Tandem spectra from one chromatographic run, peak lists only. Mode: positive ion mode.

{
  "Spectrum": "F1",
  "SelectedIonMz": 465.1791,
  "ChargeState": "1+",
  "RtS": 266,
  "Mz": [331.2334,387.2108,409.1429,433.1613,433.7696],
  "abundance": [4,66,42,100,3]
}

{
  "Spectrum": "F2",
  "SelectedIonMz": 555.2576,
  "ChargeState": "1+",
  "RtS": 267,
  "Mz": [367.2294,425.1871,465.2885,466.2497,467.3422,495.2753,496.2709,497.2215,537.4771,546.8441],
  "abundance": [4,8,13,4,5,5,8,100,11,5]
}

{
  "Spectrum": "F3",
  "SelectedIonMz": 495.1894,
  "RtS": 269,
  "Mz": [369.2547,439.1668,439.7975],
  "abundance": [12,100,3]
}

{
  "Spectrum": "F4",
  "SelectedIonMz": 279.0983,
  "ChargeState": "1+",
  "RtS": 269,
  "Mz": [123.1271,137.1051,177.0896,205.1049,219.1639,221.2331,233.2397,243.2661,261.1624,279.0976],
  "abundance": [8,6,7,6,11,15,11,18,100,60]
}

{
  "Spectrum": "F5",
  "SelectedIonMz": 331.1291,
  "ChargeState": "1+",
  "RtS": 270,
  "Mz": [83.0887,175.0312,181.0704,227.0456,231.1060,275.1005,313.1223],
  "abundance": [9,68,7,10,40,100,12]
}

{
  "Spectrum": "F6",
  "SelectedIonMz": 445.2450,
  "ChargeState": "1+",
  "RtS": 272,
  "Mz": [345.1923,382.3339,385.2210,387.1162,399.3065,409.3824,427.3085,428.2661,429.2466,436.9221],
  "abundance": [10,10,21,11,15,14,100,45,41,15]
}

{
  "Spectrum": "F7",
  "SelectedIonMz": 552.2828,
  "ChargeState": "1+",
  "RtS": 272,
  "Mz": [364.2898,421.3983,437.3536,451.3031,465.2924,492.4109,517.5281,533.4477,534.4045,535.3746],
  "abundance": [5,7,4,5,100,5,4,9,13,13]
}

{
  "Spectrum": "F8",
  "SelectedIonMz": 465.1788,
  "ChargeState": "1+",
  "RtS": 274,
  "Mz": [331.1598,387.2238,409.1152,433.1905,433.8687],
  "abundance": [4,66,27,100,3]
}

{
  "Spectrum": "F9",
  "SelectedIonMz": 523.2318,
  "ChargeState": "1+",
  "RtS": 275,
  "Mz": [251.2537,265.2466,349.3590,409.2356,463.1821,465.2227,485.3043,504.7868,505.4513,514.4918],
  "abundance": [4,4,4,4,7,100,5,9,9,4]
}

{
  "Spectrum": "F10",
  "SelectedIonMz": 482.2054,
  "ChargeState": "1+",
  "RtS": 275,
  "Mz": [463.4303,464.3702,465.2643],
  "abundance": [5,11,100]
}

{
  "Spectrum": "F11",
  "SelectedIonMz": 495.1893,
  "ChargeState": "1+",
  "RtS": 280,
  "Mz": [369.1699,439.1331],
  "abundance": [11,100]
}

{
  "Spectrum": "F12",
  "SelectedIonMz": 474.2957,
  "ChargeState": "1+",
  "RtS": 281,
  "Mz": [123.1177,387.3185,397.2341,399.3322,429.2152,437.4562,439.2060,455.3724,456.3416,457.2531],
  "abundance": [8,31,11,6,8,5,32,15,26,100]
}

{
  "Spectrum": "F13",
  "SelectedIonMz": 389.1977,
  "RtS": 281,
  "Mz": [332.1329,333.1352,389.1979],
  "abundance": [30,100,45]
}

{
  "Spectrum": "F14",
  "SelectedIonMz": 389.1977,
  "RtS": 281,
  "Mz": [331.2282,332.2244,333.1586],
  "abundance": [11,57,100]
}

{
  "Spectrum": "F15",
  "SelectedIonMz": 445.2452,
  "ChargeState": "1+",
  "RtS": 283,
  "Mz": [155.1593,211.2220,294.1618,373.3732,391.2619,409.3498,427.3430,428.4042,429.2029,437.1128],
  "abundance": [15,18,18,15,22,24,90,100,38,23]
}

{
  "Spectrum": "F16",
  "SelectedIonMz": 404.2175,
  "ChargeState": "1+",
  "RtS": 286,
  "Mz": [99.0752,123.0302,157.1707,327.1621,330.2421,341.2682,369.2316,385.2764,386.4250,387.2119],
  "abundance": [8,7,8,8,7,9,16,9,26,100]
}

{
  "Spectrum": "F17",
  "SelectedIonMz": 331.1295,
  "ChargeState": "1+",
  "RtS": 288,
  "Mz": [83.0738,101.0637,174.9727,181.1054,227.1141,231.0620,275.0277,313.2026,314.1513],
  "abundance": [11,4,71,7,9,40,100,19,8]
}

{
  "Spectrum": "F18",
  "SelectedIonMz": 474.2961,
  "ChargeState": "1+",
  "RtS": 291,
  "Mz": [123.0951,255.1212,397.2570,411.3098,429.3367,438.2065,439.2356,455.3429,456.3808,457.2436],
  "abundance": [8,7,7,7,7,6,35,18,21,100]
}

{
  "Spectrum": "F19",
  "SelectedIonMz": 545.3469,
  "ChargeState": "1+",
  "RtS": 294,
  "Mz": [355.2471,415.1960,457.2791,485.2673,487.3587,509.5366,526.7018,527.3677,528.3648,545.3551],
  "abundance": [13,24,13,25,14,14,28,82,58,100]
}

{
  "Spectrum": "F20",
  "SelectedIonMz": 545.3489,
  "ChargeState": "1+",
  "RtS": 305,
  "Mz": [393.1624,415.2852,450.3116,487.4054,499.3254,509.3131,510.3170,526.7183,527.4110,528.2755],
  "abundance": [18,18,25,32,16,18,23,27,100,53]
}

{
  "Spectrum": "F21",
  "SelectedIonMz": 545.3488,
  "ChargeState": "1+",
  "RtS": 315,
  "Mz": [371.3328,415.0507,485.2563,487.3212,509.5276,526.6063,527.4612,528.4272,536.2123,537.0104],
  "abundance": [13,18,12,17,12,17,54,27,100,33]
}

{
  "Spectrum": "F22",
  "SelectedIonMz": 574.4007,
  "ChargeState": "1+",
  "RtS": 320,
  "Mz": [444.3350,497.3531,507.4228,508.2558,516.3701,521.3491,539.2552,555.6084,556.4760,557.3112],
  "abundance": [15,14,28,10,10,12,60,25,56,100]
}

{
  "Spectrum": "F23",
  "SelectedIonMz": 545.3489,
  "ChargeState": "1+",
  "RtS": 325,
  "Mz": [283.1488,415.3279,478.4563,487.4775,509.4635,510.4173,527.4056,528.4400,535.8422,536.5663],
  "abundance": [13,19,38,24,13,16,52,38,35,100]
}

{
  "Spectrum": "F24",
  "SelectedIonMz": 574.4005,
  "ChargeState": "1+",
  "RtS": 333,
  "Mz": [401.2725,444.2516,497.3398,538.6974,539.3875,555.4486,556.4787,557.3508,565.1139,566.1270],
  "abundance": [10,12,18,12,42,19,47,100,71,14]
}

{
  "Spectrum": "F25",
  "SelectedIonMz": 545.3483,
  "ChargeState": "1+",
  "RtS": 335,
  "Mz": [272.3369,273.2455,283.2841,325.3198,328.9717,485.4440,487.3748,510.4142,527.3419,528.2729],
  "abundance": [100,71,12,13,19,19,14,29,64,26]
}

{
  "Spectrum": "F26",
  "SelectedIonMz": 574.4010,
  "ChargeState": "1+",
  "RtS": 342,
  "Mz": [123.0794,401.3353,497.3719,499.4032,511.4873,514.2795,539.3588,555.2993,556.3383,557.3387],
  "abundance": [8,10,16,7,9,11,45,11,57,100]
}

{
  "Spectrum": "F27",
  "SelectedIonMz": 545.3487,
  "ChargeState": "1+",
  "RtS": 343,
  "Mz": [273.3079,301.2064,325.1665,444.7656,446.2245,457.4585,473.4732,527.3909,528.3859,536.4221],
  "abundance": [45,26,27,34,94,31,29,100,47,26]
}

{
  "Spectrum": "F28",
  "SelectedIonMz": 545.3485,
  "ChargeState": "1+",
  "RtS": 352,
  "Mz": [421.1906,444.6874,447.2464,485.2852,487.3648,509.4253,510.4457,526.6174,527.4482,528.4468],
  "abundance": [13,12,14,13,23,14,19,36,100,71]
}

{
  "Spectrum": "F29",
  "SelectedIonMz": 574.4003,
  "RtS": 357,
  "Mz": [253.2271,401.2182,444.2514,497.4140,515.3152,538.0880,539.3722,555.4331,556.4656,557.3518],
  "abundance": [10,15,10,9,9,11,49,25,100,98]
}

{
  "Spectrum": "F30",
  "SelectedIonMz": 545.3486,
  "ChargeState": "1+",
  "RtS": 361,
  "Mz": [184.1295,377.3018,457.2331,485.1681,487.3182,509.5373,510.4363,526.4037,527.4040,528.3159],
  "abundance": [21,7,9,9,9,8,8,94,100,25]
}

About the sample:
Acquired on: LTQ Velos ETD
Sample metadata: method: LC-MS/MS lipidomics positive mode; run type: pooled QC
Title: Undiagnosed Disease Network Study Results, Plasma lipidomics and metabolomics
